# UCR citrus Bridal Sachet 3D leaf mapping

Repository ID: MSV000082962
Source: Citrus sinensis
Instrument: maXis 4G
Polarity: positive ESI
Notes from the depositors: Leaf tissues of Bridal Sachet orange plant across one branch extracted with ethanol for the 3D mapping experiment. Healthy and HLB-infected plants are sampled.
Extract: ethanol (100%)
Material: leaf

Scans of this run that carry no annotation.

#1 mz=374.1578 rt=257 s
81.0701	220
109.1065	160
119.0804	105
150.0182	183
156.0334	293
165.0865	101
165.1248	156
190.0489	124
203.0529	128
209.0468	174
211.0581	481
212.0721	128
216.0431	105
228.0539	105
237.0855	124
244.0941	641
252.0927	115
258.1447	105
285.1333	115
293.1245	289
295.0655	105
300.1412	110
318.1120	110
325.1134	999
335.0728	110
342.1493	110
351.1504	188
365.1550	128

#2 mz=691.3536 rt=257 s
121.1050	66
127.0285	72
129.0673	102
145.0950	125
150.0608	66
151.1090	64
177.1217	221
195.1424	80
229.1420	183
269.1750	999
270.1801	342
271.1336	70
275.1962	179
297.1738	76
301.0678	64
335.1883	129
349.2369	301
367.2473	78
368.2539	98
378.2154	70
381.1219	80
395.1837	66
413.2169	125
414.2173	135
431.2226	185
511.3026	115
529.3008	70
691.3580	70

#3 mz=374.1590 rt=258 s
118.0619	105
139.0056	76
149.0114	79
150.1379	83
156.0334	137
189.1640	105
207.0805	119
212.0498	108
214.0901	83
221.1491	97
228.0467	79
237.0869	224
244.0954	364
252.0960	234
269.1054	123
297.0987	79
305.1052	195
311.1100	83
318.1118	245
321.0932	90
325.1228	711
326.1291	141
333.1220	289
334.1167	83
346.1315	126
350.1198	137
372.2093	108
374.1569	999

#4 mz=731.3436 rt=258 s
84.0878	42
127.0345	59
129.0895	36
147.0793	48
161.0616	47
175.1064	36
207.0656	85
221.0812	89
262.1042	42
269.1697	36
276.2729	42
298.1133	51
317.0688	42
347.0751	49
347.1003	39
348.0825	46
351.1285	47
365.1219	68
382.2077	42
437.2281	38
439.0947	39
457.2139	64
569.3056	78
608.1934	39
633.2772	39
729.3541	65
729.3954	51
731.3442	999

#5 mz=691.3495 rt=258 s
140.0206	80
159.1234	97
165.0523	75
168.0738	70
173.0424	94
177.1269	191
178.1394	82
201.1617	99
229.1381	124
253.1328	72
255.1651	92
257.1925	82
269.1729	999
270.1761	249
283.1642	67
299.1215	75
299.1636	75
349.2394	152
350.2022	72
377.2081	117
511.2928	152
512.2927	147
541.2234	75
547.2082	92
566.1638	80
575.2669	85
619.2659	75
689.3102	80

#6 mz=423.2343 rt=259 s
81.0693	46
103.0755	41
117.0723	102
117.0879	126
160.0750	37
173.1212	50
175.1451	48
176.1370	32
189.0430	26
207.0178	43
212.9765	37
232.9066	26
238.1238	61
255.1613	48
327.0325	37
359.6679	63
378.1553	72
385.1587	39
402.0860	54
404.1718	37
404.2736	37
413.1764	76
421.1265	43
421.2160	154
423.2314	999

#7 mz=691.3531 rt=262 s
81.0314	71
83.0552	78
95.0858	71
109.0662	71
149.1299	195
177.1264	147
188.0302	69
195.1352	76
256.1618	85
269.1754	999
270.1799	138
275.2033	121
286.1772	69
321.1735	93
339.1762	81
347.0938	71
366.1283	100
367.2405	71
413.2230	71
427.0533	69
431.2313	90
446.6573	78
512.3014	71
582.2476	83
595.0915	88
629.6258	69
689.7562	76
691.3613	102

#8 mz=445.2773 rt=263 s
101.0996	24
131.0831	21
140.0454	31
144.9789	24
149.0564	22
160.1064	20
178.0865	21
179.1208	18
186.0525	30
231.0526	19
235.1452	20
236.0806	30
255.1758	20
272.0548	23
279.0143	26
279.0874	22
285.1206	31
315.1009	19
319.1504	22
367.2514	23
385.1279	23
392.1705	34
397.1429	31
426.2211	30
427.1232	31
443.2341	30
443.2690	45
445.2758	999

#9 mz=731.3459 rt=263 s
119.0829	73
165.0636	73
177.1294	95
207.0611	108
219.1767	73
230.1663	76
233.0728	181
237.1869	76
275.9982	76
302.2161	73
307.1621	79
337.1050	87
351.2760	92
379.9582	73
391.1195	76
445.6594	103
447.2961	97
477.1409	73
508.2954	89
569.2858	135
570.2236	89
570.3047	76
623.2426	95
660.7589	87
673.8261	89
699.2314	119
729.3315	441
731.3458	999

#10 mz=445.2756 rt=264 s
81.0688	25
103.0779	29
117.0913	26
128.0387	31
149.0926	30
163.0779	24
177.0515	23
197.0775	32
215.1049	20
227.1033	25
239.1678	25
265.1917	23
272.1377	26
305.1052	24
317.1212	45
337.0931	20
338.0852	24
355.1018	26
355.1666	23
374.0977	22
379.0590	24
385.1181	28
394.2133	23
399.1296	27
399.1716	38
425.3159	19
443.2555	51
445.2773	999

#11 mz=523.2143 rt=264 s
85.0261	86
103.0716	75
147.1187	79
171.0808	101
197.0311	90
249.0387	119
252.1130	180
269.1807	75
271.0387	140
274.1556	101
275.1705	72
276.1656	72
288.1414	75
291.2208	83
300.7029	79
311.1180	75
337.1840	75
350.7195	90
373.2019	165
375.1497	93
398.6891	119
405.2330	83
464.1859	108
487.2933	119
503.2828	79
507.4979	93
521.2344	485
523.2122	999

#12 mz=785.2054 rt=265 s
106.0664	31
109.0274	36
109.0987	31
119.0847	31
131.0436	40
179.0508	33
209.1300	42
288.0764	38
309.1193	42
311.0847	39
373.2065	39
374.1505	40
381.0532	47
382.0675	62
395.2456	58
395.9673	39
396.0808	144
397.0931	140
398.0684	33
411.1054	999
412.1043	97
421.0554	33
609.7705	39
708.3341	35
763.3660	34
781.3564	42
783.3719	54
783.4454	36

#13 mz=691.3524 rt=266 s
129.0552	67
135.1156	85
149.1149	83
159.1195	79
163.0583	92
165.0907	108
167.1026	77
176.0662	77
177.1283	149
185.0829	72
207.0646	77
235.0864	103
269.1729	999
270.1670	92
281.1054	72
318.0453	97
321.1555	112
321.1842	72
349.2276	158
349.2590	106
350.2425	130
367.2419	133
395.2482	81
397.0875	112
431.2107	67
511.2925	185
512.3081	122
689.2066	81

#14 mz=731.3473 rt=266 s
147.0996	81
181.8555	123
217.8266	104
225.0768	120
270.1707	91
285.0659	107
302.1292	110
337.1711	107
348.0752	97
424.1625	101
446.1930	84
449.2225	88
463.3216	114
464.1630	97
467.3167	107
541.2751	94
569.2888	140
570.3040	120
573.1519	104
581.7819	104
621.2543	84
635.2994	84
648.1825	133
727.3926	305
728.3962	240
728.4552	88
729.3598	88
731.3442	999

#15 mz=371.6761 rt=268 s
137.0925	31
145.0951	25
162.0962	25
183.0551	26
183.0800	29
183.1007	24
228.0835	28
243.0645	34
257.1102	37
257.1381	25
263.1319	39
271.1318	32
284.1093	25
290.1429	29
303.2251	29
314.0737	27
326.6575	27
327.1574	31
329.0664	40
340.6591	73
343.0768	53
344.0891	33
349.6618	55
350.1648	74
350.2875	26
355.1787	32
362.6686	87
371.6747	999

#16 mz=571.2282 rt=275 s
105.0706	10
109.0279	10
115.0520	27
117.0684	81
118.0719	14
127.0367	18
131.0859	14
145.0492	8
147.0551	37
159.1156	269
160.1192	27
177.1286	51
178.1293	8
201.1321	8
219.1363	7
231.0516	9
267.1366	8
305.1621	16
323.1737	226
324.1779	55
325.1803	8
371.1456	7
389.1573	14
485.2215	7
527.2310	11
528.2446	8
569.2957	20
571.2275	999

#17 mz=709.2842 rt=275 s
147.0778	26
207.0587	31
211.0206	43
231.1383	31
241.0686	28
241.1958	24
243.0179	34
291.1970	69
321.0799	30
321.1652	876
322.1718	240
323.1736	89
377.1136	25
381.0568	233
384.1118	26
387.1963	28
396.0827	101
411.0511	28
411.1032	999
411.1603	31
412.1076	189
454.2368	38
469.1758	25
517.2376	30
527.2824	30
672.2487	25
695.3390	25
706.8441	25

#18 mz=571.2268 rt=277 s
83.0475	17
93.0749	12
115.0528	24
117.0682	90
127.0376	36
128.0414	10
129.0624	10
147.0554	30
148.0544	20
159.0255	10
159.1156	245
160.1236	31
177.1246	96
178.1290	16
201.1284	10
305.1660	27
323.1746	247
324.1755	53
325.1904	14
365.1777	14
371.1476	17
389.1610	14
471.2288	17
479.2583	11
527.2444	20
528.2462	10
569.2897	242
571.2276	999

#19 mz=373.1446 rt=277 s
119.0829	168
130.9940	208
145.0490	168
149.0073	161
156.0329	174
178.9939	174
202.0571	154
211.0966	308
214.0641	208
218.2421	201
271.0629	201
273.0382	154
279.0884	161
285.0994	188
292.1290	174
308.2005	174
314.0787	342
325.1212	335
334.0587	181
343.0858	999
344.0930	335
347.1516	241
350.6564	188
353.2055	235
357.0961	235
358.1290	208
360.0814	603
371.1993	174

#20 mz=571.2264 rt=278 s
99.0421	58
109.0290	67
128.0663	51
131.0818	95
143.0701	58
147.0554	110
159.0882	56
159.1166	319
167.0617	47
177.1256	47
182.0372	49
187.1174	47
189.0594	49
201.1288	49
305.1528	49
321.1588	60
323.1745	415
333.1925	53
365.1519	51
407.2566	89
429.1612	47
471.3224	47
479.2569	53
509.2256	49
526.5026	60
569.2903	999
569.3401	133
571.2280	957

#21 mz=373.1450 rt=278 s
83.0776	539
111.0801	500
117.0655	460
137.0538	599
163.0697	539
180.0726	699
195.0742	659
210.1068	479
218.1893	420
231.0253	699
237.0770	479
256.0255	739
271.1294	559
279.0489	439
279.1490	420
286.0859	939
292.1137	500
294.1131	479
299.0540	839
325.1230	999
326.3618	519
342.0700	500
343.0538	739
343.0687	779
344.0640	559
357.0970	500
359.0907	460
360.0748	539

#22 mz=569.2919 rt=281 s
83.0451	49
101.0942	55
135.1141	45
177.1273	53
197.1543	59
235.0881	38
246.1545	61
271.1398	62
282.0211	49
283.1692	40
289.2491	68
295.2517	59
303.1568	44
315.1185	51
336.0056	59
353.1254	62
427.2658	40
433.1527	53
445.2647	40
457.1979	66
461.0999	44
472.2151	47
487.2267	45
497.2158	47
521.1996	66
566.2642	47
567.2896	159
569.2931	999

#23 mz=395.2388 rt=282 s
99.0395	69
154.9436	44
155.9702	72
158.9171	69
197.0961	91
209.1211	69
244.9866	62
255.1548	44
262.0809	78
262.9075	66
309.1728	59
350.1079	103
353.2552	56
368.1641	44
378.2686	62
379.2100	56
380.0881	50
381.2883	72
393.1917	84
393.2330	56
395.2385	999

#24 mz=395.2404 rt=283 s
165.0902	99
179.0453	42
232.1070	57
251.0544	84
259.0533	125
283.0872	68
299.0383	84
300.1188	72
304.1840	76
309.1616	72
332.1477	95
377.6662	84
387.6805	152
390.1218	95
390.1870	95
393.2020	144
395.2387	999

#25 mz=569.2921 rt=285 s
115.0532	112
117.0721	125
137.1311	103
157.1005	112
187.1401	143
190.0636	170
213.0891	130
218.0731	112
228.0830	170
229.1420	99
267.1270	99
269.2225	125
286.1917	99
301.2120	229
305.1495	125
315.0287	103
349.0488	130
365.3497	170
391.3491	134
396.4853	139
429.0453	184
471.2165	148
503.3281	130
530.2540	134
549.6462	152
567.2762	336
567.3268	112
569.2958	999

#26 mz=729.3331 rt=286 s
141.0517	77
201.0375	80
211.1246	77
230.1420	87
243.2083	93
263.9905	71
274.1814	71
283.1554	96
313.1451	93
345.0966	102
345.1660	71
351.2491	93
365.2313	148
366.2283	74
370.1355	90
374.1665	74
463.3673	108
467.3544	74
486.8654	84
524.1526	99
552.2208	74
555.2234	84
567.2784	207
675.1080	80
726.3925	74
726.7921	121
727.3554	74
729.3266	999

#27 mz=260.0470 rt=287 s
107.0832	74
136.0634	106
149.0193	102
164.9288	125
168.0156	98
191.0150	98
195.0315	325
197.0078	125
197.9696	74
201.0061	102
207.0398	78
209.0050	74
209.0278	86
209.0629	78
216.1161	74
223.0564	392
224.0592	619
225.0408	999
226.0435	552
227.0208	125
227.0429	247
228.0228	78
228.0427	82
229.0375	168
244.0561	118
244.0792	90
251.0433	82
260.0484	129

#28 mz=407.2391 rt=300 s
177.0429	24
197.1527	24
215.0269	12
233.0342	17
259.1364	13
278.2166	18
280.8620	21
282.9847	20
285.1484	13
313.2187	14
323.1472	12
348.0798	20
349.1084	29
352.0465	18
389.0839	18
402.6555	14
402.9933	17
405.2256	270
407.2393	999

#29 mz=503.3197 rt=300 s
161.0972	50
177.9836	31
219.0332	36
255.1230	46
263.0420	39
274.0569	41
279.1594	62
288.7971	34
297.0419	39
315.1488	29
333.1471	29
358.6541	31
360.1840	29
385.1343	64
387.1022	33
416.1112	46
419.2037	38
457.2214	38
459.2738	43
464.0773	33
470.7162	33
471.2650	38
475.2078	36
483.3480	41
485.0625	38
500.3619	29
500.4342	36
503.3177	999

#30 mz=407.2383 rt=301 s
193.1199	112
207.0772	99
229.0531	122
235.1111	58
237.1115	75
264.9919	78
312.0454	75
337.7742	41
349.1651	44
351.1166	65
352.1957	54
377.2082	41
405.2210	445
407.2348	999

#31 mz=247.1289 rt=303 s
109.0993	101
247.1264	999

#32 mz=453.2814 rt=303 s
95.0511	127
96.0513	79
142.0657	116
147.0842	82
150.0874	62
151.0409	56
192.0699	76
211.0629	68
243.1146	54
247.1259	135
249.0805	62
262.1089	99
276.1840	76
281.1110	124
299.1143	93
310.9259	93
328.9751	62
345.1072	68
345.1962	51
356.1419	59
365.1477	90
382.2208	48
387.9649	85
408.2957	48
411.1083	51
451.2616	79
451.6742	71
453.2803	999

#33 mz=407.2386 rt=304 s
95.0798	28
101.0501	55
147.1196	63
152.0765	32
162.0914	32
165.0537	55
167.0374	53
207.1099	51
210.0564	75
221.1098	47
225.0189	24
293.1249	61
299.1158	59
315.0432	47
321.1757	51
323.1815	44
331.0932	51
337.0966	36
349.0471	26
365.1025	32
383.2120	44
389.3387	42
404.1335	45
405.2233	28
407.2415	999

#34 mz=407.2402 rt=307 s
132.0162	92
148.9873	77
190.9579	71
199.0374	74
212.1009	37
223.0912	58
241.0674	71
255.0935	55
294.0914	37
295.9898	98
311.0815	55
326.0299	92
330.0746	120
331.0937	117
342.1064	37
362.0464	95
373.0686	61
374.0890	83
377.0968	49
384.0320	77
384.6692	83
396.1860	68
405.1428	191
405.2273	117
407.2406	999

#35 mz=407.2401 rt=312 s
151.0245	39
177.0565	41
208.0339	43
210.1200	49
215.1231	45
226.0444	45
229.1303	41
230.0788	47
232.0744	75
241.0698	189
270.1112	43
287.1187	45
309.1595	41
322.1273	43
346.9989	45
347.0769	39
349.1470	41
356.1555	47
358.1660	66
359.1046	51
363.2865	58
370.1752	75
371.2608	71
375.0800	45
376.0942	41
405.1710	47
405.2535	47
407.2396	999

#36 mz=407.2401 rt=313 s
107.0848	53
133.1040	39
146.0330	49
173.0173	31
183.0265	63
205.0270	45
211.0220	47
212.0323	45
217.0763	59
238.0323	63
241.0640	35
242.0717	35
267.0033	33
273.1931	45
287.0977	39
300.0607	45
318.8985	61
360.1172	71
365.1699	41
375.0902	185
390.1007	33
390.1309	51
396.7196	61
404.1638	51
405.1450	186
405.2239	92
405.2502	73
407.2415	999

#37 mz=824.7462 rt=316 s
395.0741	208
396.0777	36
401.0695	42
410.0968	94
411.0973	14
416.0913	19
425.1205	999
426.1240	228
427.1251	25
608.1541	10
623.1783	72
623.6796	35
624.1843	16

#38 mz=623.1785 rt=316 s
276.0468	41
312.0591	46
320.0329	67
339.0630	74
371.0578	120
386.0400	76
386.0925	42
387.0671	98
387.1095	58
389.0680	61
392.0719	82
394.0721	51
400.0777	61
401.0697	788
401.3109	42
402.0742	107
407.0879	69
409.0821	67
411.0650	40
416.0398	40
416.0939	267
417.0941	76
425.1176	98
462.0253	48
593.1295	86
600.5489	41
615.6587	55
623.1774	999

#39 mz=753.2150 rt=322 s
120.0901	41
145.0954	38
176.1216	39
187.0753	34
189.1611	33
227.0490	46
249.1852	33
281.3322	37
289.1518	48
298.0076	46
335.0506	170
350.0701	62
365.0970	999
366.1025	255
367.1113	39
367.1991	33
375.1445	34
384.1760	67
407.2321	60
411.1013	195
412.1070	34
469.3034	43
500.1203	33
545.3675	37
608.4963	54
616.1882	37
667.5485	39
751.4229	63

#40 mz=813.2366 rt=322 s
104.0558	34
109.1007	27
167.0052	25
174.0353	27
187.1437	29
267.1589	26
275.1766	28
313.1249	29
325.1228	34
336.0531	31
394.9935	38
395.0742	178
396.0828	41
409.1596	39
410.1027	77
411.0393	29
411.1075	93
412.1073	43
425.1205	999
425.2546	36
426.1258	226
427.1215	40
433.0830	35
494.0484	31
528.1870	27
535.6483	26
596.7103	35
713.8464	28

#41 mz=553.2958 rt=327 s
133.0860	113
157.0756	79
173.1196	92
199.1096	84
228.9649	92
229.0651	150
233.1746	84
261.0939	88
261.2181	84
322.1363	84
331.0974	125
389.2197	92
401.1237	96
410.8314	88
425.3057	109
458.1407	84
462.0291	88
471.2310	88
479.2630	167
481.0211	105
489.1455	138
517.9971	113
521.3166	125
522.5357	117
534.2650	113
551.2420	84
551.2809	832
553.2979	999

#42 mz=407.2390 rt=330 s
87.0827	21
161.0631	16
167.9969	11
183.0986	16
184.0252	15
186.1357	15
216.0429	12
227.9100	13
243.0477	14
268.1376	20
272.0804	17
286.9828	15
301.0955	16
308.1756	12
322.0594	12
347.4047	12
356.0277	16
358.6566	15
367.1139	40
382.0808	16
388.6871	18
389.1863	19
398.1925	22
398.8374	15
405.1175	23
405.2176	42
405.2686	12
407.2389	999

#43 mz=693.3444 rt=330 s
90.9783	79
146.0432	60
159.1187	66
178.0850	74
183.0842	68
221.1900	74
250.0173	63
253.0638	68
267.0995	77
277.2079	63
368.1153	71
373.1263	126
413.2211	74
455.1337	131
463.1275	74
465.2083	99
465.2488	71
469.2019	175
470.2367	77
536.0120	96
538.7349	63
548.0012	63
560.2686	66
578.4325	90
622.0633	66
646.7148	71
684.2280	63
693.3466	999

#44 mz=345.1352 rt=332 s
152.0462	77
153.0177	89
158.9012	97
167.0236	52
196.0336	310
197.0421	97
199.0182	68
211.0615	999
212.0636	89
213.0660	85
221.0134	64
223.0109	52
229.1181	97
236.0060	101
243.1175	137
254.0974	89
281.0818	125
282.0853	56
285.0708	64
297.0727	201
299.0822	52
311.0447	97
313.0587	109
315.0731	72
316.1016	68
327.0808	121
330.0585	81
343.1204	592

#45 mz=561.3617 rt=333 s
102.0335	49
115.0573	57
141.0685	63
207.0384	92
228.9654	51
230.1392	47
289.0264	57
294.0802	55
341.1348	49
377.0812	71
381.0242	53
383.2004	88
397.0364	57
411.0843	49
447.2133	55
459.0487	47
470.8268	47
477.1526	65
489.0600	51
495.1942	49
495.2778	51
498.6847	63
500.1957	53
549.2491	49
558.7042	45
559.3647	260
559.6239	53
561.3578	999

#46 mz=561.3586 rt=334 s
122.9085	62
127.0513	103
133.0850	58
173.0824	62
177.0902	51
187.0526	96
209.0394	72
212.8875	68
237.0245	79
256.0362	96
263.0544	62
291.1219	120
310.9152	62
351.0746	58
391.4565	65
408.0531	89
416.2173	72
435.0612	82
466.9654	58
515.1915	65
523.3012	75
529.6833	79
530.2352	58
559.1754	75
559.2060	72
559.2454	58
559.3560	127
561.3608	999

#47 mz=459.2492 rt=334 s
85.0278	76
105.0581	108
108.0519	95
115.0522	80
121.0971	67
131.0728	102
171.1154	67
183.0253	73
191.1447	95
196.9835	76
201.0545	137
217.1890	92
235.1593	89
257.0306	134
259.1212	76
259.2061	388
275.1995	73
295.0017	70
308.0867	121
333.2377	999
334.2469	229
336.1131	124
353.1906	99
376.9876	80
411.2014	86
439.2494	86
456.7807	73
457.2617	86

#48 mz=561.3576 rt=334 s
93.0561	76
95.0087	76
95.0864	68
115.0736	51
133.0779	73
162.9543	70
175.1237	79
241.1411	59
277.2137	65
278.1469	68
287.1128	59
351.1214	65
437.2570	51
445.2089	56
479.0630	51
504.8245	53
515.2198	56
515.7728	51
516.1963	56
518.9863	82
531.2505	51
541.5217	76
542.1373	65
545.2972	68
554.7560	53
559.1729	53
559.3447	82
561.3599	999

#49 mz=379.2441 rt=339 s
81.0705	13
199.0227	10
239.0870	9
254.0107	13
257.2245	13
263.1555	9
275.1115	9
275.1949	10
287.2457	20
304.0480	10
309.1668	11
310.0103	11
315.0676	15
318.0899	9
342.1309	9
344.0950	10
359.1101	32
359.3901	10
365.0879	11
366.0471	12
368.1564	10
369.7827	9
376.0299	12
377.1141	26
377.1620	26
377.2347	9
377.6562	11
379.2439	999

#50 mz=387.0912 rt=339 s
123.1156	509
148.0462	283
155.1102	198
164.0414	254
174.9856	236
197.0171	207
199.0042	245
199.0558	302
216.1461	292
223.1478	254
243.0002	245
245.0400	273
271.0172	207
271.0843	207
272.0685	198
285.0761	358
293.0475	273
297.0040	207
329.0298	349
331.0753	999
341.0631	386
343.0771	330
356.0850	339
359.1543	273
373.0864	462
375.1014	669
385.1532	264
387.0884	471

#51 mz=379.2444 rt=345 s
135.1138	32
195.0228	32
205.0382	32
262.9718	53
267.9644	26
273.9411	53
287.9456	22
300.0713	69
339.2123	43
347.1603	39
362.2107	36
363.2417	34
376.1305	43
377.2268	97
379.2466	999
